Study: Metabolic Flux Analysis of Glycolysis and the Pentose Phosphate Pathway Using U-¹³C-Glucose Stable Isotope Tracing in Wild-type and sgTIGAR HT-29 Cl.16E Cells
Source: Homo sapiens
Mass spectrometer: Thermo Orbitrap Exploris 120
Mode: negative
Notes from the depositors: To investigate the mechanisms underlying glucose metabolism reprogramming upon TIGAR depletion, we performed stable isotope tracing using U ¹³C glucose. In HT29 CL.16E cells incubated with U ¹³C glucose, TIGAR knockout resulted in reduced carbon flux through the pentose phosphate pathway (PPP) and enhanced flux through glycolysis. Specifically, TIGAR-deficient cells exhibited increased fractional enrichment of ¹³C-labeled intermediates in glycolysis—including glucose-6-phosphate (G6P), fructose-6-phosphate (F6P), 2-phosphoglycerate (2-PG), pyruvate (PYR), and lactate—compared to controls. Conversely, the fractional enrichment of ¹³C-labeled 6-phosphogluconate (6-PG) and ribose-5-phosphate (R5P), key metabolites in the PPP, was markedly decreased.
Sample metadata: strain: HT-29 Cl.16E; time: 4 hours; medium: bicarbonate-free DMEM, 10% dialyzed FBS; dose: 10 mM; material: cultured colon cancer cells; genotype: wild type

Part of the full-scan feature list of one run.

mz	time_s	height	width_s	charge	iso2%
388.307	23	3.5e5	3	-	-
79.037	23	3.4e5	1	-	-
299.318	23	2.4e5	2	-	-
685.289	23	1.7e6	2	-	-
473.059	23	1.3e6	3	-	-
737.232	23	1.3e6	2	1	53
168.989	23	1.2e6	27	-	-
838.560	23	1.1e6	5	1	-
309.174	23	1.1e6	2	-	-
347.203	23	7.4e5	3	-	-
75.700	23	7.1e5	2	-	-
585.510	23	6.9e5	3	-	-
656.501	23	5.9e5	2	-	-
397.227	23	5.8e5	2	-	-
731.293	23	5.3e5	2	-	-
561.486	23	5.2e5	2	-	-
729.297	23	5.1e5	2	-	-
667.281	23	5.1e5	2	-	-
800.583	23	4.9e5	4	-	-
277.181	23	4.5e5	2	-	-
75.922	23	4.3e5	2	-	-
490.060	23	3.9e5	2	-	-
341.206	23	3.9e5	2	-	-
559.470	23	3.4e5	2	-	-
75.811	23	3.1e5	1	-	-
157.024	23	1.5e6	2	-	-
630.485	23	1.1e6	2	1	-
112.986	23	1.1e6	4	-	-
846.613	23	9.9e5	6	1	-
200.012	23	7.9e5	1	-	-
669.437	23	5.5e5	2	-	-
705.297	23	5.4e5	2	-	-
828.614	23	5.0e5	5	-	-
171.103	23	4.7e5	3	-	-
806.615	23	3.5e5	3	-	-
89.024	23	2.9e5	3	-	-
820.594	23	1.2e6	5	-	-
321.220	23	8.9e5	3	-	-
841.579	23	7.7e5	4	-	-
341.270	23	7.6e5	2	-	-
91.030	23	7.2e5	2	-	-
865.580	23	7.1e5	5	-	-
277.217	23	7.0e5	3	-	-
679.281	23	6.9e5	2	1	67
831.595	23	6.5e5	2	-	-
73.030	23	6.4e5	70	-	-
868.606	23	6.3e5	3	-	-
340.210	23	5.5e5	3	-	-
306.252	23	5.1e5	3	-	-
775.546	23	5.0e5	4	-	-
819.552	23	4.9e5	2	-	-
271.287	23	4.6e5	2	-	-
723.217	23	4.5e5	2	-	-
898.579	23	4.4e5	6	-	-
734.513	23	4.0e5	3	-	-
606.894	23	3.9e5	3	-	-
90.010	23	2.9e5	1	-	-
184.984	24	1.2e6	1	-	-
772.529	24	1.0e6	3	-	-
422.328	24	7.0e5	3	-	-
533.455	24	5.9e5	3	-	-
782.327	24	5.3e5	2	-	-
812.545	24	5.1e5	3	-	-
784.323	24	4.8e5	1	-	-
852.611	24	4.7e5	4	-	-
789.527	24	3.9e5	2	-	-
90.843	24	3.3e5	4	-	-
832.636	24	3.1e5	5	-	-
335.111	24	2.0e5	2	-	-
802.597	24	1.2e6	5	1	-
267.273	24	7.7e5	3	-	-
299.202	24	7.2e5	3	-	-
112.052	24	6.1e5	58	-	-
269.280	24	5.5e5	4	-	-
775.570	24	4.6e5	5	-	-
251.202	24	4.2e5	3	-	-
829.618	24	4.1e5	2	-	-
335.221	24	3.7e5	4	-	-
353.210	24	3.6e5	3	-	-
158.061	24	3.1e5	1	-	-
833.637	24	2.7e5	2	-	-
309.153	24	2.4e5	2	-	-
263.260	24	2.3e5	3	-	-
767.542	24	2.1e5	5	-	-
840.576	24	1.3e6	4	-	-
776.544	24	1.2e6	4	-	-
802.560	24	9.8e5	5	-	-
774.541	24	9.6e5	5	-	-
830.592	24	8.7e5	6	-	-
239.202	24	7.0e5	4	-	-
238.072	24	6.3e5	2	-	-
165.041	24	6.2e5	1	-	-
830.628	24	5.5e5	6	-	-
390.323	24	4.8e5	2	-	-
655.262	24	4.2e5	2	-	-
85.004	24	4.2e5	36	-	-
152.035	24	4.0e5	1	-	-
760.529	24	3.9e5	3	-	-
872.563	24	3.8e5	7	-	-
128.035	24	2.4e5	4	-	-
365.139	25	1.8e6	3	-	-
842.592	25	1.5e6	5	1	-
762.508	25	1.3e6	4	1	-
764.523	25	1.2e6	3	1	-
804.577	25	1.2e6	5	-	-
814.561	25	1.2e6	5	1	-
864.576	25	1.1e6	5	-	-
804.612	25	9.2e5	6	1	-
754.296	25	6.6e5	2	-	-
771.530	25	6.2e5	4	-	-
653.265	25	6.1e5	2	-	-
867.594	25	6.0e5	3	-	-
90.731	25	5.8e5	2	-	-
748.550	25	5.7e5	4	-	-
534.284	25	4.7e5	3	-	-
756.293	25	4.5e5	2	-	-
388.253	25	3.8e5	2	-	-
300.263	25	3.5e5	2	-	-
319.228	25	2.8e5	3	-	-
737.496	25	2.8e5	2	-	-
87.952	25	2.6e5	2	-	-
806.584	25	2.5e5	3	-	-
701.533	25	2.4e5	2	-	-
280.987	25	2.1e5	1	-	-
799.561	25	9.4e5	5	1	-
766.540	25	6.5e5	4	-	-
821.599	25	4.8e5	6	-	-
267.264	25	4.1e5	2	-	-
698.513	25	3.5e5	2	-	-
239.242	25	3.2e5	2	-	-
813.548	25	2.6e5	1	-	-
714.508	25	1.5e6	5	1	-
736.514	25	1.1e6	4	1	-
217.976	25	7.5e5	1	-	-
774.566	25	6.6e5	5	-	-
357.150	25	6.4e5	4	-	-
777.548	25	5.8e5	6	-	-
237.186	25	5.4e5	2	-	-
149.061	25	4.8e5	4	-	-
597.202	25	4.0e5	1	-	-
739.511	25	3.7e5	1	-	-
229.208	25	2.8e5	3	-	-
433.332	25	2.4e5	2	-	-
862.561	25	2.4e5	2	-	-
239.129	25	1.2e6	2	1	-
736.492	25	6.4e5	3	-	-
309.205	25	6.0e5	3	-	-
87.841	25	5.8e5	3	-	-
556.268	25	5.8e5	2	-	-
805.579	25	5.6e5	6	-	-
803.564	25	5.6e5	4	-	-
144.046	25	5.4e5	1	-	-
223.170	25	5.2e5	3	-	-
688.493	25	4.9e5	4	-	-
716.523	25	4.5e5	5	1	-
366.143	25	4.1e5	3	-	-
339.181	25	3.3e5	2	-	-
87.617	25	3.2e5	5	-	-
298.130	25	3.1e5	11	-	-
760.492	25	2.9e5	3	-	-
445.187	25	2.7e5	4	-	-
554.252	25	2.2e5	3	-	-
870.547	25	2.1e5	5	-	-
195.139	26	1.9e6	2	1	-
299.259	26	1.4e6	3	-	-
135.045	26	1.2e6	2	-	-
742.539	26	9.0e5	5	1	-
773.547	26	6.3e5	4	-	-
234.984	26	5.7e5	1	-	-
362.291	26	5.7e5	2	1	-
672.497	26	3.9e5	3	1	-
700.529	26	3.6e5	3	-	-
340.232	26	2.2e5	1	-	-
293.212	26	2.2e5	2	-	-
151.040	26	6.6e5	2	-	-
738.507	26	4.9e5	4	-	-
314.216	26	4.4e5	4	-	-
207.139	26	3.7e5	4	-	-
295.228	26	3.7e5	4	-	-
580.268	26	3.4e5	3	-	-
801.576	26	2.7e5	4	-	-
694.466	26	2.4e5	2	-	-
750.565	26	2.0e5	3	-	-
138.020	26	1.8e6	1	-	-
224.056	26	1.1e6	2	-	-
273.171	26	5.3e5	2	-	-
686.477	26	5.0e5	4	-	-
778.559	26	4.1e5	5	-	-
410.235	26	3.5e5	4	-	-
831.630	26	3.5e5	6	-	-
255.197	26	2.5e5	3	-	-
537.365	26	2.5e5	4	-	-
358.242	26	2.2e5	4	-	-
689.495	26	2.1e5	4	-	-
287.143	26	1.9e5	2	-	-
185.155	26	1.8e6	1	-	-
121.030	26	1.5e6	1	-	-
764.545	26	1.3e6	6	1	-
211.170	26	8.6e5	3	1	-
413.209	26	5.4e5	4	-	-
